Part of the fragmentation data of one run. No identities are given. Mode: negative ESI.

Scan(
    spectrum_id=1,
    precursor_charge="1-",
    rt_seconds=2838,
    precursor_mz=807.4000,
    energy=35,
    peak_list={788.447: 100, 789.496: 37, 375.248: 15, 638.430: 14, 374.242: 11, 376.268: 10, 491.359: 8, 641.391: 8, 490.314: 8, 637.479: 6, 429.307: 5, 639.413: 5, 744.506: 3, 430.296: 3, 492.426: 3, 770.454: 3, 431.426: 2, 393.324: 2, 413.343: 2, 489.322: 2, 786.436: 2}
)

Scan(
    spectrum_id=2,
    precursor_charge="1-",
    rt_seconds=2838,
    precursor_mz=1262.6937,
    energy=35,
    peak_list={918.499: 100, 790.471: 21, 1245.618: 18, 1244.558: 12, 936.631: 12, 773.449: 10, 1220.621: 9, 1016.465: 5, 693.461: 5, 807.567: 5, 876.578: 5, 901.493: 4, 1033.651: 3, 900.613: 3, 998.439: 3, 1227.517: 3}
)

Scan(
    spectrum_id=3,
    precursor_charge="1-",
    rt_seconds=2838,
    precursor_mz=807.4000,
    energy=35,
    peak_list={788.448: 100, 789.417: 24, 638.425: 14, 375.243: 11, 374.229: 11, 376.321: 8, 490.337: 8, 637.400: 7, 491.348: 7, 641.397: 6, 744.571: 5, 489.343: 3, 640.438: 3, 429.335: 3, 597.355: 3, 430.367: 3, 639.367: 3, 428.186: 3, 770.443: 2}
)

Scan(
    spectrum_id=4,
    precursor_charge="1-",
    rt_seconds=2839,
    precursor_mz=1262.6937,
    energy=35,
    peak_list={918.545: 100, 919.525: 39, 1245.634: 19, 790.515: 17, 936.559: 11, 1244.728: 11, 773.455: 9, 1220.640: 9, 1246.696: 8, 791.594: 7, 1016.484: 7, 901.579: 6, 693.461: 5, 937.562: 5, 1221.663: 5, 1033.536: 4, 1227.479: 3, 774.577: 3, 876.570: 3, 807.531: 3, 998.445: 2, 1017.517: 2}
)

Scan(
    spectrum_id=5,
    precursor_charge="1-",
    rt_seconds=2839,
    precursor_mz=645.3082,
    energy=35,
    peak_list={601.376: 100, 413.326: 18, 397.220: 11, 627.313: 4, 441.192: 3, 202.980: 2}
)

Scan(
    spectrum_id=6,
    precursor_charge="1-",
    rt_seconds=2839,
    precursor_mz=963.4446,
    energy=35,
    peak_list={945.457: 100, 946.455: 56, 883.496: 28, 884.493: 23, 789.527: 19, 790.491: 10, 859.472: 6, 865.559: 5, 928.484: 4, 860.583: 4, 866.505: 3, 780.311: 3, 771.546: 3, 927.520: 2}
)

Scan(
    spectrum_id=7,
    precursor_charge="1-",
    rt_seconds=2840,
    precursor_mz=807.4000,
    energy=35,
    peak_list={788.419: 100, 789.486: 24, 638.411: 16, 375.233: 12, 376.295: 10, 374.215: 8, 490.359: 8, 491.318: 7, 637.416: 6, 641.400: 6, 429.323: 4, 744.495: 4, 430.327: 4, 489.358: 3, 597.437: 3, 640.381: 3, 639.567: 3, 770.424: 2}
)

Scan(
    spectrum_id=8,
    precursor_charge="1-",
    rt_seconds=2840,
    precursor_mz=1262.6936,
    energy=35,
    peak_list={919.562: 100, 918.624: 43, 920.530: 29, 1246.654: 26, 791.538: 17, 1245.721: 16, 1221.666: 11, 937.552: 11, 790.482: 9, 1247.675: 7, 1017.584: 7, 774.483: 7, 902.490: 6, 936.672: 5, 1222.605: 5, 877.593: 4, 773.541: 4, 792.447: 4, 1034.585: 4, 694.555: 4, 901.547: 4, 1016.800: 4}
)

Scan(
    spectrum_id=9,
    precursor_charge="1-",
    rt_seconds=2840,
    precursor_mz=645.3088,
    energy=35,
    peak_list={601.344: 100, 413.364: 15, 397.332: 11, 627.363: 5, 441.328: 3}
)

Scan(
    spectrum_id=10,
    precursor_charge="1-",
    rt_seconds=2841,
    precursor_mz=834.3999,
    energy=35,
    peak_list={816.356: 100, 754.381: 27, 660.478: 3}
)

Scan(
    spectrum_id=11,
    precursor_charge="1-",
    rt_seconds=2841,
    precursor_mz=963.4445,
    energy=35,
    peak_list={945.432: 100, 946.451: 74, 883.470: 34, 789.454: 29, 884.506: 23, 790.487: 12, 919.533: 10, 865.472: 5, 859.334: 5, 860.755: 5, 780.272: 4, 927.511: 4, 947.475: 4, 928.549: 3, 771.235: 3, 860.044: 3, 771.977: 3, 929.407: 2, 772.670: 2}
)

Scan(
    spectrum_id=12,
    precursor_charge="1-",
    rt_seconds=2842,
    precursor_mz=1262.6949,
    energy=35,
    peak_list={919.581: 100, 918.659: 40, 1246.653: 23, 920.568: 22, 791.522: 17, 1245.706: 16, 937.599: 13, 1221.752: 12, 790.537: 10, 774.507: 7, 1017.627: 7, 1247.739: 6, 1034.520: 5, 1016.707: 4, 902.609: 4, 936.613: 4, 999.537: 4, 773.475: 4, 877.652: 4, 901.539: 4, 1228.668: 3, 792.583: 3}
)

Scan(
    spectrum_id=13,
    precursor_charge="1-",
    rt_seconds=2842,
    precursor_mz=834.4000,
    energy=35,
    peak_list={816.399: 100, 754.467: 26, 643.491: 3, 660.851: 2, 812.882: 2, 803.922: 2}
)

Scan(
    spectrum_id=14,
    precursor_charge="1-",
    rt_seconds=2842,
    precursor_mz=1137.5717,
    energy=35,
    peak_list={1013.514: 100, 1057.540: 99, 963.549: 85, 1033.482: 62, 1119.458: 51, 989.554: 47, 919.568: 47, 1093.615: 39, 1075.512: 37, 1031.616: 23, 969.567: 19, 1077.506: 11, 850.564: 8, 945.663: 8, 1101.582: 6, 961.538: 5, 987.677: 5, 875.636: 4, 1005.714: 4, 806.505: 3, 1047.498: 2}
)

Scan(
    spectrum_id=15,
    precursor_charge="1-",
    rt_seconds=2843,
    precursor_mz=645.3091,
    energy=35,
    peak_list={601.362: 100, 413.296: 14, 397.351: 14, 627.354: 5, 441.305: 4}
)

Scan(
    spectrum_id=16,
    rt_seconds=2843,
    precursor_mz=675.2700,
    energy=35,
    peak_list={657.379: 100, 595.229: 15, 639.504: 6, 445.871: 5, 560.609: 4, 656.287: 3, 448.460: 3, 542.160: 3, 483.378: 2, 395.350: 2}
)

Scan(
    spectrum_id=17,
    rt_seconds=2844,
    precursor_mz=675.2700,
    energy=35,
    peak_list={657.235: 100, 595.341: 12, 577.271: 10, 264.130: 4, 241.134: 4, 553.135: 3, 500.441: 3, 657.930: 3}
)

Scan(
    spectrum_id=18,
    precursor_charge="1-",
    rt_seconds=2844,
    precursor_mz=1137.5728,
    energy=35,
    peak_list={1057.450: 100, 1013.621: 99, 963.490: 91, 989.543: 79, 919.504: 57, 1033.540: 56, 1093.553: 46, 1119.506: 38, 1075.466: 36, 1031.509: 19, 969.470: 19, 875.650: 13, 961.558: 9, 850.612: 7, 1005.656: 5, 1039.538: 5, 1121.348: 4, 1077.677: 4, 945.591: 3, 698.595: 3, 806.595: 3, 1003.433: 3}
)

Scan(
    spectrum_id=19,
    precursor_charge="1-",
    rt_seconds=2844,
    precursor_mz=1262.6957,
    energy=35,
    peak_list={919.523: 100, 918.568: 35, 920.518: 31, 1246.629: 22, 791.468: 14, 1245.614: 12, 937.569: 11, 1221.664: 10, 790.497: 9, 1247.678: 8, 774.561: 6, 1017.530: 6, 902.570: 5, 792.453: 5, 1034.527: 4, 936.620: 4, 773.514: 4, 901.557: 4, 999.548: 3, 694.571: 3, 1016.601: 3, 1222.738: 3}
)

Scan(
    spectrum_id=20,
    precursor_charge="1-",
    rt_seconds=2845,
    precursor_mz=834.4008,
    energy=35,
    peak_list={816.359: 100, 754.522: 18, 747.206: 7, 704.329: 6, 756.454: 5, 527.011: 4, 660.524: 4, 626.140: 3, 798.570: 3, 639.211: 2}
)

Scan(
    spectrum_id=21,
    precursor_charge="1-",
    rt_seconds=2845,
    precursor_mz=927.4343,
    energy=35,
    peak_list={911.432: 100, 910.613: 47, 849.492: 15, 848.499: 4, 755.559: 2, 893.408: 2}
)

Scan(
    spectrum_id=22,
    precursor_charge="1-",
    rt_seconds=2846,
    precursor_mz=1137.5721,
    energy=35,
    peak_list={1013.603: 100, 1057.492: 91, 963.495: 74, 1033.620: 63, 1075.517: 39, 1119.460: 38, 919.573: 35, 989.606: 35, 1031.501: 29, 1093.374: 18, 1077.604: 15, 969.553: 11, 850.469: 7, 987.611: 5, 945.667: 5, 1005.650: 5, 1101.702: 4, 961.754: 3, 1101.047: 3, 611.412: 2, 970.485: 2, 943.365: 2}
)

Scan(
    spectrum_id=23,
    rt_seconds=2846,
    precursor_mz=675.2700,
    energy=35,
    peak_list={657.342: 100, 595.315: 33, 571.564: 3, 577.544: 2, 501.578: 2}
)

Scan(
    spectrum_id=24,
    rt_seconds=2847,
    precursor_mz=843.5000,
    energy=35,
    peak_list={467.379: 100, 825.526: 67, 503.256: 26, 633.441: 25, 520.473: 24, 449.434: 14, 630.448: 11, 392.356: 9, 257.283: 7, 730.463: 5, 354.281: 5, 339.276: 4, 612.376: 4, 322.294: 4, 668.611: 2, 782.567: 2, 450.275: 2, 585.457: 2}
)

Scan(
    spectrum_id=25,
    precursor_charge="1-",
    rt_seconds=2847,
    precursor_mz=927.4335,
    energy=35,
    peak_list={911.451: 100, 910.709: 24, 849.571: 15, 909.859: 4, 893.404: 3, 848.312: 2}
)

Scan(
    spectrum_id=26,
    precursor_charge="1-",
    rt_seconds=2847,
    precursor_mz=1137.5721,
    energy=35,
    peak_list={1057.506: 100, 963.453: 93, 1013.534: 70, 1119.475: 52, 919.574: 47, 1033.581: 45, 1058.552: 42, 1014.570: 41, 989.484: 40, 964.610: 36, 1075.550: 35, 1093.562: 34, 1034.580: 34, 1120.513: 23, 1031.523: 23, 1032.861: 21, 1094.551: 21, 990.553: 20, 920.677: 19, 1076.538: 16, 969.582: 11, 945.683: 9}
)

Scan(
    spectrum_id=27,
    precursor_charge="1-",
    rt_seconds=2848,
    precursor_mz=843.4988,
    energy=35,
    peak_list={467.393: 100, 825.557: 66, 633.510: 28, 520.436: 19, 503.534: 18, 392.258: 11, 630.511: 9, 449.437: 8, 354.367: 7, 257.287: 6, 502.879: 6, 322.377: 4, 730.545: 4, 420.361: 3, 799.537: 3, 612.459: 2, 339.336: 2}
)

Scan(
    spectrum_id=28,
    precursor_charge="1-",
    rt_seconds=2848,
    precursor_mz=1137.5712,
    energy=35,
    peak_list={963.499: 100, 1057.469: 99, 1013.499: 80, 1033.522: 71, 1119.423: 58, 989.567: 47, 1093.526: 41, 1075.521: 39, 1058.465: 38, 919.568: 37, 1014.622: 35, 964.592: 32, 1034.546: 25, 1031.578: 19, 990.520: 19, 1094.525: 17, 1032.741: 16, 1120.558: 12, 969.543: 12, 1076.523: 10, 850.453: 10, 920.653: 10}
)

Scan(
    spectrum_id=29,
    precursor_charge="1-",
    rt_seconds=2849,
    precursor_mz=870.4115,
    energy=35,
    peak_list={790.484: 100, 852.500: 62, 851.824: 15, 340.222: 6, 738.535: 5, 583.397: 5, 780.518: 2}
)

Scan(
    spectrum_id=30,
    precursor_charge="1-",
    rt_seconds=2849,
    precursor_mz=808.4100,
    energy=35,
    peak_list={789.419: 100, 790.463: 21, 639.426: 13, 376.262: 11, 375.260: 10, 638.373: 8, 492.402: 6, 642.371: 6, 491.456: 6, 377.245: 5, 374.254: 5, 490.333: 5, 787.536: 4, 641.458: 4, 429.363: 4, 640.371: 4, 598.436: 3, 430.322: 3, 745.650: 3, 431.503: 3, 637.247: 3, 597.378: 2}
)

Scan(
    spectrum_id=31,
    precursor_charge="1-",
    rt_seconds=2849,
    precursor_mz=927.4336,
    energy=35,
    peak_list={911.381: 100, 910.421: 21, 849.482: 16, 848.552: 3, 893.476: 3, 909.483: 2}
)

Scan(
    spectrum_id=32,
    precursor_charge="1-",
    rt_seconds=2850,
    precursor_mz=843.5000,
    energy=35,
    peak_list={467.423: 100, 825.568: 67, 633.417: 26, 503.336: 19, 520.388: 18, 630.492: 9, 392.318: 8, 449.363: 7, 354.359: 6, 322.214: 6, 257.239: 5, 339.334: 5, 730.450: 3, 826.492: 3, 585.528: 3, 420.424: 2}
)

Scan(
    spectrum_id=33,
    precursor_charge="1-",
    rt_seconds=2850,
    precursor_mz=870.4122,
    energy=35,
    peak_list={790.433: 100, 852.328: 70, 583.358: 8, 696.570: 5, 738.600: 5, 808.389: 5, 340.403: 2}
)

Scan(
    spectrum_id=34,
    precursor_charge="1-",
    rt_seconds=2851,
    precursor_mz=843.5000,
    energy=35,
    peak_list={467.442: 100, 825.576: 53, 826.572: 34, 633.443: 24, 468.416: 23, 520.381: 21, 503.336: 19, 449.338: 10, 392.327: 9, 630.450: 8, 257.180: 7, 634.467: 7, 521.418: 7, 504.368: 6, 339.365: 4, 354.335: 4, 420.344: 3, 631.544: 3, 731.436: 3, 585.478: 3, 730.433: 3, 450.391: 3}
)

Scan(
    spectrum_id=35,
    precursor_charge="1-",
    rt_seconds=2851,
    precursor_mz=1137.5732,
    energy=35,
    peak_list={1057.518: 100, 963.510: 91, 1013.537: 86, 1033.558: 64, 1119.481: 54, 1093.530: 46, 989.573: 45, 919.576: 42, 1058.502: 39, 1075.492: 36, 964.535: 33, 1014.500: 30, 1034.551: 26, 1120.662: 21, 990.613: 21, 920.570: 18, 1094.575: 18, 1031.511: 18, 1032.766: 17, 1076.554: 13, 969.576: 12, 1077.476: 9}
)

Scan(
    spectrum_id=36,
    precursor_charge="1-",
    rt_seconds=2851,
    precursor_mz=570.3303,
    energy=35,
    peak_list={439.376: 100, 374.269: 72, 552.400: 22, 547.266: 10, 212.201: 8, 395.363: 6, 243.200: 5, 226.196: 5, 195.141: 4, 216.171: 3}
)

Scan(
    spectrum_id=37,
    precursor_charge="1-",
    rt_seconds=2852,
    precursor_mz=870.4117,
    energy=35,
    peak_list={790.442: 100, 852.329: 71, 583.411: 8, 696.532: 5, 808.577: 4, 738.480: 3}
)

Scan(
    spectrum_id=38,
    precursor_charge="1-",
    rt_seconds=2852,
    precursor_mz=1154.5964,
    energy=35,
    peak_list={1136.553: 100, 958.487: 76, 1005.621: 29, 794.491: 16, 961.592: 11, 473.314: 10, 598.527: 8, 358.206: 7, 940.484: 5, 508.511: 5, 1092.883: 5, 552.349: 4, 795.482: 4, 809.487: 3, 765.479: 2, 923.669: 2, 440.401: 2, 797.438: 2, 455.327: 2}
)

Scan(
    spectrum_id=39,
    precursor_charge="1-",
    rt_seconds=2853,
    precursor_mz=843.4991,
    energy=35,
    peak_list={467.383: 100, 825.564: 57, 826.562: 28, 468.445: 22, 633.463: 21, 520.400: 20, 503.359: 19, 630.415: 11, 392.307: 6, 354.320: 6, 449.417: 6, 634.440: 5, 521.456: 5, 257.285: 5, 730.453: 5, 322.288: 5, 339.391: 4, 420.262: 4, 631.534: 3, 504.451: 3, 585.401: 3, 731.588: 2}
)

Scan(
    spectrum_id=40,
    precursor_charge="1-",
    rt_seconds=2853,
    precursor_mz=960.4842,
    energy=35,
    peak_list={942.435: 100, 431.266: 48, 656.456: 21, 546.422: 13, 885.481: 12, 841.485: 12, 790.518: 8, 898.444: 6, 528.427: 6, 530.407: 4, 626.541: 3, 332.210: 3, 774.536: 2, 638.484: 2}
)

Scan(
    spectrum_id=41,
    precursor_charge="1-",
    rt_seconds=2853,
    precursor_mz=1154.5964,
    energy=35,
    peak_list={1136.588: 100, 958.461: 79, 1137.536: 54, 959.553: 29, 1005.420: 25, 794.509: 19, 473.275: 17, 795.502: 12, 1006.543: 11, 961.592: 10, 358.292: 9, 598.515: 7, 508.451: 6, 940.515: 5, 552.336: 5, 1092.549: 4, 962.607: 4, 923.620: 3, 680.625: 3, 809.457: 3, 455.301: 2, 474.288: 2}
)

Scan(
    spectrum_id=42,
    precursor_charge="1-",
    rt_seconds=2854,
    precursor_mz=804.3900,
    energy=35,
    peak_list={786.422: 100, 374.237: 26, 636.465: 16, 489.319: 14, 639.329: 8, 428.229: 8, 742.402: 6, 595.437: 5, 471.373: 3, 768.428: 3, 392.302: 3}
)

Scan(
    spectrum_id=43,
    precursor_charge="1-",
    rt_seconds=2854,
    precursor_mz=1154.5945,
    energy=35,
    peak_list={1136.518: 100, 958.478: 66, 1005.577: 25, 794.474: 14, 473.228: 11, 961.632: 10, 358.256: 8, 598.514: 6, 1092.554: 5, 940.495: 4, 795.474: 4, 508.397: 4, 552.244: 4, 714.408: 3, 923.504: 2, 455.240: 2, 809.441: 2, 987.374: 2}
)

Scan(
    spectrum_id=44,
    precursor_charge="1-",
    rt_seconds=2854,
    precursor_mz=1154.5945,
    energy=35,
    peak_list={1136.567: 100, 958.512: 75, 1137.543: 58, 959.571: 33, 1005.529: 32, 794.475: 21, 473.215: 14, 795.536: 12, 961.560: 11, 358.155: 10, 1006.566: 8, 598.407: 8, 940.586: 4, 508.499: 4, 1093.667: 4, 962.682: 4, 552.304: 4, 714.393: 3, 1092.657: 3, 923.701: 3, 809.418: 3, 455.348: 3}
)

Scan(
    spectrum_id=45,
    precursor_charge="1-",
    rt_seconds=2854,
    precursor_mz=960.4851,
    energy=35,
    peak_list={942.443: 100, 431.282: 43, 656.452: 19, 546.387: 13, 885.372: 12, 841.595: 9, 790.399: 8, 898.497: 6, 528.354: 5, 626.480: 2}
)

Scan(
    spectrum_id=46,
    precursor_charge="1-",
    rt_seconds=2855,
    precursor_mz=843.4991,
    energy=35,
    peak_list={467.375: 100, 825.549: 61, 826.519: 29, 633.399: 23, 503.478: 22, 468.461: 21, 520.337: 16, 630.505: 9, 449.346: 8, 634.421: 7, 392.312: 6, 730.607: 6, 354.322: 5, 504.375: 4, 339.307: 4, 521.456: 4, 450.402: 4, 257.163: 4, 631.496: 4, 322.216: 3, 731.589: 2, 585.569: 2}
)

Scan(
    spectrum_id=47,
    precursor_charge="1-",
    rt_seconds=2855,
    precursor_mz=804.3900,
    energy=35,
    peak_list={786.404: 100, 374.250: 27, 636.461: 16, 489.384: 16, 639.477: 9, 428.314: 8, 742.553: 5, 595.470: 4, 528.425: 3, 768.550: 3, 471.343: 2}
)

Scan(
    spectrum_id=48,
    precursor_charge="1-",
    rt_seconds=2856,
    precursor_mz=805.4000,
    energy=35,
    peak_list={786.404: 100, 787.413: 47, 374.278: 29, 636.387: 19, 489.326: 18, 639.329: 10, 428.318: 9, 375.238: 6, 742.520: 5, 637.390: 5, 595.498: 5, 490.310: 3, 411.305: 3, 429.360: 3, 471.293: 3, 640.370: 3, 392.378: 2, 768.322: 2}
)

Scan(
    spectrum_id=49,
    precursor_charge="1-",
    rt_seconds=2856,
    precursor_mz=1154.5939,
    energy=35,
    peak_list={1136.575: 100, 958.507: 69, 1005.462: 22, 794.476: 18, 473.283: 12, 961.598: 11, 358.246: 8, 598.489: 8, 940.594: 6, 795.560: 5, 508.465: 5, 1092.625: 5, 552.423: 4, 923.541: 3, 484.378: 2, 680.380: 2, 714.441: 2, 584.450: 2, 765.468: 2}
)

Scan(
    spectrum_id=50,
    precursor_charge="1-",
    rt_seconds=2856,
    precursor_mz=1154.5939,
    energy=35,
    peak_list={1136.520: 100, 958.505: 74, 1137.567: 52, 959.530: 28, 1005.460: 26, 794.542: 17, 473.261: 16, 1006.573: 12, 795.427: 10, 358.281: 10, 961.697: 9, 598.485: 7, 552.193: 7, 508.457: 7, 940.481: 6, 1092.599: 4, 962.612: 3, 599.478: 3, 440.320: 2, 809.438: 2, 923.495: 2, 714.524: 2}
)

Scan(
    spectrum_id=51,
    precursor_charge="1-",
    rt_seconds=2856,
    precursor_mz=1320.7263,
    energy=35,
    peak_list={1276.672: 100, 1191.669: 23, 1147.751: 20, 661.577: 19, 1302.621: 7, 1032.621: 5, 1258.616: 5, 904.442: 4}
)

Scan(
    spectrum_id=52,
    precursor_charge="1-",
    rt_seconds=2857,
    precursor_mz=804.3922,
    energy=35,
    peak_list={786.425: 100, 374.330: 29, 636.464: 16, 489.330: 13, 639.313: 9, 428.306: 7, 595.489: 5, 742.531: 4, 768.521: 3}
)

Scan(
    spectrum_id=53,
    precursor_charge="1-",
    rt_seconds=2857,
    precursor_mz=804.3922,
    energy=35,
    peak_list={786.438: 100, 787.413: 40, 374.224: 32, 636.401: 19, 489.339: 18, 428.303: 11, 639.293: 10, 637.383: 5, 375.331: 4, 471.361: 4, 595.398: 4, 490.285: 4, 411.305: 3, 640.353: 3, 742.505: 3, 429.367: 3, 768.459: 2, 743.492: 2}
)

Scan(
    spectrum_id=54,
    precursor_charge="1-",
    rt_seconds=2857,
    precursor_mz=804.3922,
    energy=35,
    peak_list={787.427: 100, 788.438: 45, 374.165: 20, 637.441: 18, 375.281: 18, 490.334: 14, 640.377: 10, 489.344: 8, 429.303: 7, 636.385: 5, 638.437: 5, 743.496: 5, 428.209: 5, 639.492: 4, 376.255: 4, 596.455: 4, 769.418: 3, 491.363: 3, 641.349: 3, 430.400: 2}
)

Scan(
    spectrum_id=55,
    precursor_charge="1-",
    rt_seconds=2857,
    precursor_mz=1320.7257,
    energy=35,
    peak_list={1276.630: 100, 1147.600: 21, 1191.760: 20, 661.521: 17, 1302.592: 8, 1258.675: 6, 1032.549: 5, 904.404: 3, 808.652: 3}
)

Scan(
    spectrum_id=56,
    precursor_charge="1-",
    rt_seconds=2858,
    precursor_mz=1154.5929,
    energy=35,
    peak_list={1137.533: 100, 959.562: 57, 1138.537: 38, 1006.501: 23, 958.751: 19, 960.571: 15, 795.513: 14, 473.311: 10, 962.566: 8, 358.138: 8, 794.603: 8, 1005.622: 6, 1007.478: 6, 474.319: 6, 1093.570: 6, 941.553: 5, 796.550: 5, 599.456: 5, 963.534: 3, 359.257: 3, 598.420: 3, 509.423: 3}
)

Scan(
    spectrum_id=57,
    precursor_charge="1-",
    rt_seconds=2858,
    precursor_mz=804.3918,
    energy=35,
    peak_list={786.459: 100, 787.403: 41, 374.245: 27, 636.393: 21, 489.296: 14, 428.307: 10, 639.355: 9, 375.267: 6, 637.484: 5, 595.379: 3, 429.365: 3, 742.477: 3, 640.443: 3, 490.415: 3, 768.451: 3, 392.286: 2, 471.318: 2, 314.350: 2}
)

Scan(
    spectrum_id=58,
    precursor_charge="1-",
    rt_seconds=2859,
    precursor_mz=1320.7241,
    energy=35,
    peak_list={1276.720: 100, 1191.666: 23, 1147.767: 20, 661.590: 17, 1302.698: 10, 1258.632: 6, 1032.584: 5, 904.474: 4, 1232.714: 2, 948.392: 2}
)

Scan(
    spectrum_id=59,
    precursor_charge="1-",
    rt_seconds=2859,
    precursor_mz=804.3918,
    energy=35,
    peak_list={787.423: 100, 788.457: 41, 374.206: 17, 637.456: 14, 375.216: 14, 490.393: 11, 640.317: 7, 489.311: 6, 429.333: 5, 638.360: 5, 428.269: 5, 743.510: 5, 636.390: 4, 472.390: 3, 596.436: 3, 376.301: 2, 641.282: 2, 558.389: 2}
)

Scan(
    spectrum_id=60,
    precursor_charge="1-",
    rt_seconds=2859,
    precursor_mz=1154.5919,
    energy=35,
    peak_list={1137.542: 100, 959.533: 55, 1138.664: 37, 1006.517: 25, 958.724: 18, 960.518: 18, 795.546: 14, 473.293: 11, 962.645: 9, 794.564: 8, 358.189: 7, 474.262: 6, 1005.702: 5, 941.588: 5, 1007.463: 5, 796.497: 4, 1093.674: 4, 924.638: 3, 553.305: 3, 508.502: 3, 599.479: 3, 552.419: 3}
)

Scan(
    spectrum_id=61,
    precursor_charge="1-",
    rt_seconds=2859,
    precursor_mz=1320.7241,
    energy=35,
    peak_list={1276.700: 100, 1277.761: 35, 1191.642: 25, 1147.650: 19, 661.536: 18, 1302.583: 9, 1192.718: 7, 1258.579: 6, 1148.745: 6, 904.444: 5, 1032.516: 4, 662.526: 3, 1303.692: 3, 1259.604: 3, 825.495: 2}
)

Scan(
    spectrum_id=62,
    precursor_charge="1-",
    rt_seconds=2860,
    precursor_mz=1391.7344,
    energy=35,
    peak_list={1373.709: 100, 918.523: 48, 1374.765: 13, 790.542: 13, 1356.608: 11, 936.627: 8, 1349.644: 6, 773.445: 5, 1331.670: 4, 1355.561: 4, 901.500: 3, 876.519: 3, 1016.533: 3, 1262.694: 3, 1033.599: 2, 807.611: 2}
)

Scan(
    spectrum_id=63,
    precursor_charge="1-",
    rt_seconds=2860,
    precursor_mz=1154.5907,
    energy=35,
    peak_list={1137.519: 100, 959.549: 61, 1138.577: 33, 1006.491: 23, 958.763: 22, 960.561: 14, 795.496: 13, 962.547: 9, 473.250: 9, 794.518: 8, 796.646: 7, 474.254: 7, 1007.528: 7, 358.127: 6, 1005.544: 5, 941.538: 5, 598.443: 5, 1093.515: 4, 599.491: 4, 508.440: 3, 924.569: 3, 359.193: 3}
)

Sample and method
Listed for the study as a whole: food metagenome, blank sample
Mass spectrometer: LTQ-FT (Thermo Fisher Scientific)
Run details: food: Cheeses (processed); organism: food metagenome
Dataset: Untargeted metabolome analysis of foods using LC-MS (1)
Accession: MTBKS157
